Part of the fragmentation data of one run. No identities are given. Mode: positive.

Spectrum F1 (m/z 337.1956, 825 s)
79.0544:22 80.9464:26 82.9445:11 97.0678:25 123.0418:7 123.1181:32 162.0887:10 178.2035:4 223.0913:15 252.9496:33 252.9916:4 261.7586:13 269.0992:1 277.0963:6 292.1630:20 305.1710:24 313.3280:4 322.1708:2 337.1949:100

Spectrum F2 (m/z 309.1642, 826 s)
120.9708:32 136.9893:20 163.0424:11 167.0365:43 181.0354:14 184.1664:56 184.9258:12 207.0677:27 210.0790:26 219.0952:17 222.9157:21 223.0276:32 235.1328:15 235.8737:23 251.0550:27 258.8798:15 261.8494:16 269.0252:17 271.8628:10 276.9168:5 279.1542:31 309.1665:100

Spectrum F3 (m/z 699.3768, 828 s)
66.0617:1 86.0960:1 89.0581:4 90.9754:9 96.9228:3 158.9666:3 226.9452:3 315.7771:1 378.8382:3 511.1337:1 539.8063:1 568.7120:1 568.9456:3 630.7295:2 644.6795:2 667.3469:3 676.8478:1 681.0499:2 683.6195:3 695.0773:2 696.7253:1 699.3763:100

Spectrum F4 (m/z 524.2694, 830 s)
107.9640:5 177.1108:7 210.1145:6 233.0669:15 293.0978:4 339.2089:4 350.8941:5 361.1615:8 392.1916:6 405.1861:6 418.8023:9 442.0304:7 449.7159:7 467.9434:3 480.7477:6 487.2251:8 494.2660:9 494.7648:5 502.2551:30 502.7553:19 503.2569:5 524.2694:100

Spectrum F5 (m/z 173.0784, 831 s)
70.0632:39 85.9454:100 85.9966:7 86.9515:35 86.9766:3 88.0132:22 88.0731:23 93.9004:22 96.9613:71 97.0099:3 100.9327:75 101.9392:63 133.9240:11 135.8347:4 150.8865:28 151.8727:7

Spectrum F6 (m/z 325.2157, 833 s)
84.0807:27 85.0832:24 86.0947:100 91.0558:15 95.0450:25 107.0828:5 154.0850:15 163.0366:12 191.1082:11 195.0942:5 195.1740:10 197.1148:19 207.0990:3 211.1364:5 237.1091:14 240.8801:9 251.1589:17 276.0573:12 291.1601:9 293.1708:43 298.1091:13 308.0548:10

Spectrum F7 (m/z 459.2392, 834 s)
89.0569:28 90.9773:15 101.0172:10 130.0484:25 136.0582:11 187.1357:6 193.0498:14 212.8836:14 219.0737:11 225.1300:17 238.0777:12 240.1271:4 280.1102:4 305.1554:6 308.8721:15 341.7050:13 348.8360:16 374.1552:6 392.1700:11 449.8841:30 449.9448:3 459.2361:100

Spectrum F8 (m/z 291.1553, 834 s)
116.0265:21 116.0511:2 141.0470:24 156.9950:49 157.0339:2 202.1042:52 202.1532:4 202.1863:2 207.0678:100 207.1343:6 224.9096:14 246.1541:6 251.0542:9 251.3007:3 252.0596:8 256.8797:14 266.0732:23 273.1396:14 275.1615:36 275.2232:3 275.7683:11 291.1550:89

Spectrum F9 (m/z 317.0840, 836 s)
76.0397:100 84.0793:57 124.0426:72 136.8788:8 142.0524:23 142.0746:8 164.0723:41 166.0899:73 166.1489:6 167.0928:66 168.0911:12 168.1460:14 168.7963:6 189.0117:46 191.1423:50 195.0996:38 202.1076:79 212.0966:5 215.8761:6 234.9124:66 234.9620:5 256.8471:39

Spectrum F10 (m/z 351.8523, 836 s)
66.8801:11 87.0825:11 90.9756:100 91.0109:6 109.0224:77 123.1156:27 133.0479:81 133.0687:16 133.1211:10 182.0646:49 197.0751:25 222.1474:21 226.9528:29 235.1295:25 238.8906:94 249.0415:63 250.9108:67 255.9393:23 255.9702:5 321.1647:79 323.1765:42 337.1980:45

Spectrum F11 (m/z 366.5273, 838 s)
67.0149:100 80.9467:69 87.0459:66 89.0586:61 108.0798:62 119.0831:33 153.0508:47 165.0538:36 173.9954:61 233.0691:59 235.0875:77 235.1257:72 237.0971:32 238.1086:36 246.8815:37 251.0692:57 253.1424:40 276.0550:23 277.1399:31 279.1191:52 291.1492:53 307.1418:38

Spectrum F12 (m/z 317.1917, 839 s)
81.9952:10 82.0250:9 100.0746:12 100.1184:1 113.8964:1 124.0429:8 133.1019:3 136.0636:7 138.0612:5 138.0862:1 144.9276:14 144.9774:1 164.0751:14 164.1268:1 166.0893:20 167.0516:1 168.1035:16 212.0934:21 212.1624:1 240.8883:1 317.1913:100

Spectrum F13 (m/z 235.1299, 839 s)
90.9759:43 90.9931:14 97.0640:100 101.8490:19 122.8916:41 136.8916:58 150.9140:85 150.9645:6 166.0842:76 220.0603:37 235.1289:17

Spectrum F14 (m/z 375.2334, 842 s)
81.0684:17 85.0385:14 136.0594:3 139.0743:5 166.1578:2 169.0401:2 202.1028:12 213.0132:4 226.8913:12 236.8484:5 237.1460:3 252.1942:3 276.8266:1 280.1157:4 289.1289:8 297.3275:2 326.8504:7 329.1775:3 336.8211:2 340.8667:7 372.3280:1 375.2340:100

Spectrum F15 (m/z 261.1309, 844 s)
81.0687:61 120.0430:8 136.1446:2 140.1060:25 161.0824:14 161.1030:2 175.9250:11 193.7805:2 194.7806:4 199.1185:18 206.1843:9 234.8515:2 251.2786:7 261.1310:100

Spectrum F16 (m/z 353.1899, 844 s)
65.8941:10 90.9758:22 103.0770:36 131.0823:37 145.0441:11 160.0402:26 166.1201:31 166.8891:22 179.0790:13 214.1066:62 228.1187:11 243.7797:11 250.1777:31 269.1815:52 275.2105:100 277.1379:60 288.8549:31 321.1657:23 323.1486:16 323.1810:37 337.1934:15 353.1920:37

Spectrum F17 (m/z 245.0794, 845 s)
62.9995:100 63.0450:3 78.9498:43 78.9660:11 80.9471:27 144.9158:51 180.9003:11 223.7830:8

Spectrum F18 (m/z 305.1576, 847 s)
73.0268:8 93.0674:7 93.0827:1 100.9878:10 163.0749:14 169.0486:5 169.0766:1 187.8730:8 195.0156:2 195.8857:13 198.1216:2 215.8697:11 215.9198:1 232.8807:10 273.1572:7 273.2010:1 305.1603:100

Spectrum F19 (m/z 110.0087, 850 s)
70.9408:100 81.9346:29 86.0574:25

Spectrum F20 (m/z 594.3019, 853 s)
133.0620:6 194.9337:7 226.9489:3 257.9380:2 289.1341:3 326.0748:3 338.0998:3 421.7993:3 505.7338:4 517.0655:3 531.7516:9 549.1232:3 560.3093:100 560.4011:5 560.8104:44 560.9921:2 561.3098:26 561.4421:3 561.8075:2 561.8395:2 571.9705:8 578.7839:3

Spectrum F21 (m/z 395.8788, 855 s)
83.0873:13 89.0590:23 90.9753:4 96.9199:4 144.1036:5 182.0550:17 194.9368:7 200.1002:9 255.1227:3 268.3009:4 310.9376:9 316.0729:8 337.1967:5 338.7910:9 340.0746:3 342.0315:3 349.2202:4 374.6794:6 395.8764:100

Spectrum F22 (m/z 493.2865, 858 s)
84.0791:7 87.0456:3 124.8861:3 140.1428:7 180.0811:6 184.1686:100 185.1708:10 186.1743:7 196.1007:8 231.1228:6 233.1115:6 263.9987:3 341.1547:9 350.0857:7 398.9986:3 413.2627:5 432.0381:6 437.2118:3 470.2373:14 475.2670:8 481.2615:3 493.2887:13

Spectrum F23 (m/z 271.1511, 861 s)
64.0148:21 64.0429:3 84.9563:29 84.9744:5 102.1265:7 124.0282:6 126.1415:3 147.0802:25 148.8886:1 155.0186:5 196.9409:18 197.1135:27 197.1475:4 224.9174:44 231.8541:1 271.1517:100

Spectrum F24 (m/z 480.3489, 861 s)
143.1057:13 175.0696:8 177.1057:5 194.1170:12 230.8532:10 233.0707:14 237.1446:4 241.1449:9 251.0806:6 288.1628:4 325.8311:4 330.2089:6 335.2020:5 338.9452:5 344.0213:6 360.2017:6 361.1567:5 363.1710:5 368.9983:4 395.2196:8 436.8305:8 480.3491:100

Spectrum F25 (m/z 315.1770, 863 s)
75.9048:2 98.9591:4 100.9352:9 107.0832:9 107.1008:2 109.0299:4 116.0684:5 121.1042:10 121.1539:1 127.0734:3 165.2132:2 178.0678:10 178.1248:1 212.0359:1 215.9455:2 216.8387:1 257.8009:1 315.1773:100

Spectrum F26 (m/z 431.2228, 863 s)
90.9767:10 142.9996:11 145.0158:9 147.9806:17 155.0699:7 158.9621:14 233.0665:20 234.0723:22 237.0548:14 259.0909:9 275.1547:9 327.9808:7 339.8035:6 347.1281:6 360.0287:12 371.7590:8 402.2019:18 403.1963:24 410.8841:24 415.8700:34 416.2082:10 431.2263:100

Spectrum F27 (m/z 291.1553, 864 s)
61.9212:7 85.0890:6 100.0749:92 101.0574:74 101.0938:5 126.9751:35 160.1296:100 219.8197:13 230.1472:59 248.1618:45 249.1925:78 249.2696:5 275.1593:96 278.8161:63 278.8641:8 279.8833:10 291.1524:53

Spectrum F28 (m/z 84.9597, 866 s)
74.3861:55 74.4009:30 75.1564:100 76.6444:98

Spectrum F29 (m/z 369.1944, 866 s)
71.0481:100 80.0232:73 93.0672:23 109.0265:13 109.9896:12 140.1396:20 163.0692:19 179.1064:17 194.0897:38 202.8487:13 219.1548:13 219.1794:7 225.1066:29 237.1061:39 241.0442:15 251.0481:19 251.1248:32 268.1338:23 279.1539:17 308.9276:9 309.1602:10 322.8235:70

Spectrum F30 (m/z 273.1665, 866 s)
69.0686:13 79.0958:15 90.9764:21 93.9746:94 94.0123:3 104.9316:25 111.0829:44 136.1242:45 140.9133:8 142.0575:77 157.9054:88 157.9502:6 192.9372:100 204.1464:64 204.1935:9 258.9580:4 273.1679:89

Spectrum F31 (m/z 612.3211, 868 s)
215.0369:2 220.9317:6 286.1361:2 327.1099:2 339.8304:3 350.8922:2 524.9680:3 526.9702:2 544.9801:2 547.2968:4 547.9547:2 552.9445:2 554.2546:2 571.9186:2 581.8102:5 582.3191:4 590.2973:14 590.7935:6 591.3018:4 591.6481:9 592.3101:4 612.3234:100

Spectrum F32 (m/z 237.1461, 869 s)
76.0370:100 76.0608:10 76.0875:5 84.9576:79 85.0068:3 89.0574:31 89.0834:4 123.0088:64 123.0455:7 140.0499:61 170.2004:15 195.0430:10 209.8629:48 221.1132:30

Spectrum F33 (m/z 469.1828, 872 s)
80.9466:24 96.9220:10 97.0264:7 129.9861:17 133.0845:15 201.0148:11 221.1381:9 250.1584:12 265.1452:9 294.1072:18 296.1703:17 296.8598:22 336.7776:7 344.8810:12 349.8568:10 371.2194:12 382.1805:9 395.1949:9 423.1518:11 425.8961:22 446.5429:8 469.1829:100

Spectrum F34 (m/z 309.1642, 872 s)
73.0656:18 123.1152:14 138.0651:93 140.1058:67 175.1114:52 186.0733:33 186.0873:14 204.8946:16 216.1190:25 219.0143:37 228.1292:20 229.0945:43 237.1029:27 244.1360:65 248.8818:77 251.1193:78 252.1525:66 252.8860:43 267.1043:21 292.0431:18 293.1686:40 309.1631:100

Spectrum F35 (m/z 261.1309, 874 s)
62.9818:11 63.0083:2 84.9578:6 85.0638:9 85.8708:1 141.0207:4 161.0925:7 173.0967:5 181.0228:5 181.0378:2 182.8545:1 221.2146:1 261.1310:100

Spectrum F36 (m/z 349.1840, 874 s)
73.0265:8 123.0804:16 135.0037:12 143.0924:23 159.0864:1 194.9633:4 211.8804:14 211.9447:1 223.1115:5 223.1404:1 235.0918:2 284.1421:5 289.1371:4 303.1232:5 308.0326:19 308.1143:1 319.1494:6 324.8553:3 349.1814:100

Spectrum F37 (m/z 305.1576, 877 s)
86.0575:1 90.9762:5 90.9997:1 136.1105:1 140.1427:3 150.8268:1 154.1490:1 188.9455:2 188.9635:1 212.9458:2 233.1179:5 233.1526:1 267.0278:8 267.0729:1 275.1658:4 275.2008:1 276.9140:1 305.1569:100

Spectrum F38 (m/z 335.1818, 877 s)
60.0806:32 68.0862:6 80.9472:18 112.0841:21 143.9459:10 148.0765:9 169.1192:50 173.0453:37 179.0167:12 195.0998:20 203.1020:26 249.1422:14 260.8674:11 269.0682:43 272.8393:9 274.1725:30 274.2085:5 289.1714:15 303.1601:22 304.1537:17 319.1866:7 335.1820:100

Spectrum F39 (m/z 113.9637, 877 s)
68.9357:25 69.9669:84 72.0784:49 72.0945:9 72.9854:50 73.0092:7 73.0271:7 73.9384:23 74.9285:62 74.9663:4 77.8949:4 86.0174:100 86.0516:6

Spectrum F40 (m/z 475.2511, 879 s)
85.0281:16 89.0585:4 242.1370:6 256.1635:4 277.0922:5 283.0858:6 284.1349:13 294.8714:5 303.1198:7 305.1731:5 347.1841:6 396.0999:2 415.7688:11 415.8745:15 416.2095:12 416.5124:2 430.8796:9 439.1365:3 445.7913:4 461.5377:16 467.9075:4 475.2504:100

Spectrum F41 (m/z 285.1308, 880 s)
80.9466:39 80.9772:5 84.9924:7 98.9824:71 99.0076:3 107.0851:99 130.9921:63 144.1041:61 160.9739:53 161.0098:3 170.9200:100 170.9774:4 175.8658:5 199.0676:73 245.0699:23 252.1366:50 260.8486:6 285.1289:32

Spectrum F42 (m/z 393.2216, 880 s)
89.0574:51 90.9772:85 91.0156:6 91.0729:15 95.0835:100 140.0385:18 161.7978:35 191.1972:10 202.1077:35 221.1117:16 262.1220:62 263.1181:14 283.1494:60 318.2132:30 324.7518:25 333.2051:7 349.1570:68 353.2343:17 375.2153:39 376.1800:16 378.7553:12

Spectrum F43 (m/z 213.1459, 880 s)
84.9593:25 85.0213:8 96.0504:39 96.0896:2 96.9266:48 96.9524:6 96.9688:2 101.9408:41 127.9563:32 127.9957:2 132.9005:19 132.9316:3 140.9154:100 140.9466:8 140.9656:3 198.1369:16 206.8837:15

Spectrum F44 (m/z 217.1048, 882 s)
77.0371:42 77.0653:6 87.0908:30 95.0841:63 95.1276:6 98.0687:100 101.1146:61 113.9627:17 113.9858:42 127.0718:37 139.9637:12 198.9324:83 199.0090:2 217.1021:47

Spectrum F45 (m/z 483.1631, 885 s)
64.9653:10 133.0644:25 144.0780:20 181.0629:13 223.0864:15 229.1039:8 234.0763:6 236.0670:11 237.2191:7 243.1168:13 266.1229:7 283.1483:11 291.1551:6 317.2267:10 319.1089:14 385.2299:15 391.2056:14 415.2154:10 421.1827:13 445.2207:43 466.1652:11 483.1619:100

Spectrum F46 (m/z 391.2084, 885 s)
90.9743:32 109.0635:23 113.0581:16 137.0609:8 149.0546:46 206.9872:13 226.8974:10 229.0810:14 229.0983:5 240.8817:16 260.8493:25 272.8386:9 277.1376:9 283.2875:10 312.8158:15 318.8557:29 346.2294:38 346.9203:5 351.3155:6 357.1355:8 375.2114:27 391.2075:100

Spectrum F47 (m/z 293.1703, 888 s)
69.0684:52 90.9759:100 95.0841:43 101.0584:37 102.0890:42 121.0996:93 137.0945:23 161.0577:60 163.0709:27 165.0929:13 171.0005:12 174.1353:16 175.0409:12 183.0306:26 199.1463:50 215.1056:21 222.9196:16 223.0947:17 234.1699:11 235.1279:13 263.2001:21 293.1686:54

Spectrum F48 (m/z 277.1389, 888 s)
69.0440:26 70.0719:30 72.0700:3 78.0539:27 80.9480:7 84.9598:39 102.0883:33 116.1336:11 123.0782:90 123.0991:58 175.0704:34 181.1232:62 184.1222:20 191.0656:100 191.1076:79 207.0636:52 226.8039:53 233.2548:31 260.1974:90 260.2697:6 261.1439:32

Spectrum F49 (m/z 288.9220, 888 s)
80.9484:38 84.0799:34 85.0518:54 85.0683:14 88.0733:23 90.9758:86 102.0901:49 109.0605:61 109.1011:3 159.0471:27 161.0954:26 161.1246:7 171.8649:100 171.9321:4 172.8580:9 185.0114:63 185.0581:7 185.0814:4 231.8806:20 231.8981:4 243.9185:5 270.0074:4

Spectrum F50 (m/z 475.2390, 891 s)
100.9891:31 189.0453:47 195.0471:24 199.0924:23 233.0698:65 270.1571:25 271.1165:27 277.0992:36 293.1322:19 303.0175:20 323.8501:19 335.1820:27 377.2231:31 386.7280:42 417.2105:26 417.9844:23 454.9158:88 455.2420:43 459.9023:29 460.2331:100 461.2383:50 461.5603:35

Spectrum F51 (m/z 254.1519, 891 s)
72.0813:100 84.9574:19 85.0052:7 99.0782:54 109.9238:11 123.1192:20 140.9098:84 140.9752:3 141.9189:30 142.9358:20 184.1325:67 210.2599:8 225.0770:44

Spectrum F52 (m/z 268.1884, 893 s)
79.0532:23 95.0856:23 97.9986:30 98.0372:2 98.9814:28 99.0249:2 124.1099:36 135.0014:23 138.9252:24 148.1314:3 153.0571:24 165.9377:19 188.9083:11 189.0196:51 189.0980:2 197.0702:20 198.2558:3 222.9214:4 236.1635:100 236.2505:3 237.9326:6 243.1509:18

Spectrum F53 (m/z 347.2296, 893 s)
64.9770:11 80.9462:44 83.0490:32 83.0725:5 90.9762:41 123.1166:28 129.0671:19 136.0603:45 141.0522:23 169.0977:18 176.9134:19 191.0208:51 207.0650:20 235.0917:33 263.8486:6 264.8793:4 268.9451:6 313.2170:32 317.1264:4 318.2381:29 347.2300:100

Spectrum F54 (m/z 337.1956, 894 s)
64.9490:8 80.0221:38 82.9452:33 123.0417:40 135.0388:34 144.0986:18 146.0500:67 151.1094:33 163.0246:9 163.1465:59 163.2024:5 180.9479:24 180.9875:21 218.0979:57 239.0841:100 239.1495:7 251.1298:21 251.1461:13 279.1236:29 305.1711:26 321.2068:46 337.1970:76

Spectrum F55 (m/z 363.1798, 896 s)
83.0842:54 90.9743:28 95.0853:26 152.0556:25 154.0547:41 157.0622:39 158.9604:33 172.9952:14 212.0147:34 218.0953:39 244.2473:9 254.2060:15 267.0886:24 276.1588:14 287.7073:13 288.0741:38 294.3501:19 303.1467:25 305.1669:10 318.9256:25 324.1203:17 363.1749:100

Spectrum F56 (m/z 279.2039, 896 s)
72.0735:9 80.9453:6 84.9593:35 96.0092:30 115.0716:4 116.0670:27 119.0839:31 153.8687:7 160.1168:47 160.1718:2 195.0292:34 209.0773:21 212.9465:14 215.1783:47 232.9021:36 232.9464:3 279.2019:100

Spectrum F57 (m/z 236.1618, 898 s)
62.9286:10 80.9772:13 82.0706:36 114.1550:8 135.0818:21 139.9204:2 150.9180:5 160.9058:30 167.9228:52 167.9611:4 167.9769:3 178.1291:7 178.1431:2 179.1382:14 183.0815:8 204.0379:94 204.0897:7 207.1207:100 207.1602:9

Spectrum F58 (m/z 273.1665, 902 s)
84.9576:35 86.0929:3 113.0954:30 113.1156:5 116.0689:100 180.9441:8 187.0020:42 190.9440:44 191.0213:3 273.1626:85

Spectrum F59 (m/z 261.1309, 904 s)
64.9762:17 65.0118:1 84.0578:7 84.9604:27 85.0040:1 88.0736:8 102.0879:5 123.1130:16 127.1117:6 154.9985:12 182.9321:2 183.2263:1 200.1977:10 200.2282:1 211.0575:9 211.0982:1 215.8607:5 232.9945:3 245.1040:4 245.1780:4 256.8647:8 261.1290:100

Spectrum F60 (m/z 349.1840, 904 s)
82.9437:6 90.9761:20 109.0467:1 112.9865:13 136.0593:11 140.1009:3 151.1109:7 159.2054:3 170.9245:10 178.0925:10 181.0290:2 181.0815:7 186.9191:4 186.9368:1 216.0701:8 224.7522:1 233.1088:9 261.1801:19 273.2815:1 307.1832:12 347.3545:2 349.1818:100

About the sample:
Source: Homo sapiens
Acquired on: 6540 Q-TOF LC/MS
Sample: treatment: unstimulated control; time: 16 h; material: MAIT cells (CD161+ TCR Va7.2+), intracellular extract
Study: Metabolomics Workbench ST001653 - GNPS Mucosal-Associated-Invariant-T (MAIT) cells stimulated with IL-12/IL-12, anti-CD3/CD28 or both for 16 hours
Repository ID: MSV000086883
